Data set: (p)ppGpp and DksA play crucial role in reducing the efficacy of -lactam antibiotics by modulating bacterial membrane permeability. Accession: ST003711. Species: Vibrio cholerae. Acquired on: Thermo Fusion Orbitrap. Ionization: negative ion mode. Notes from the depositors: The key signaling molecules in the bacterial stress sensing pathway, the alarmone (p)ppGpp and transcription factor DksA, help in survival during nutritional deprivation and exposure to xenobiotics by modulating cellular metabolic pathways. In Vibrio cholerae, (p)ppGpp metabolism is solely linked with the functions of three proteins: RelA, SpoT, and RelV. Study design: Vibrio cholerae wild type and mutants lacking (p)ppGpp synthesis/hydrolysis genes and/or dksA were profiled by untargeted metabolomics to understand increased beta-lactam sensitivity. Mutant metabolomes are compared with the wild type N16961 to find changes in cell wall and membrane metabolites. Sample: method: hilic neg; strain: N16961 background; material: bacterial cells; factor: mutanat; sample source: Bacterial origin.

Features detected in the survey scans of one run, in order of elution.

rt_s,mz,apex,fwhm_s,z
586,271.228,4.9e3,60,-
588,550.814,7.9e3,186,-
588,352.213,5.3e3,55,-
588,135.031,5.1e3,11,-
590,362.938,5.3e3,58,-
590,375.248,5.1e3,55,-
591,176.843,1.7e4,266,-
591,153.030,5.3e3,142,-
593,297.153,1.7e4,411,-
593,490.774,6.2e3,255,-
593,348.786,5.2e3,41,-
595,89.024,5.7e4,80,-
595,99.045,5.1e3,66,-
597,133.014,5.4e4,16,-
597,127.001,4.6e4,19,-
597,236.861,1.1e4,186,-
597,408.828,9.6e3,234,-
597,127.076,5.8e3,181,-
597,221.067,5.7e3,99,-
597,380.889,5.0e3,213,-
599,352.862,2.3e4,504,-
599,279.233,6.8e3,175,-
599,604.783,5.2e3,46,-
600,134.047,3.3e4,27,-
600,506.805,6.6e3,300,-
600,135.895,5.2e3,328,-
600,566.770,5.0e3,43,-
602,129.092,1.6e4,503,-
602,435.270,5.2e3,18,-
602,302.781,5.2e3,28,-
604,108.902,5.6e4,110,-
604,157.051,5.6e3,28,-
606,136.040,7.3e3,62,-
607,162.940,5.6e3,172,-
607,152.046,5.1e3,50,-
609,158.082,5.6e3,108,-
611,322.744,5.4e3,326,-
611,640.720,5.1e3,57,-
613,648.791,5.8e3,39,-
614,410.826,6.1e3,35,-
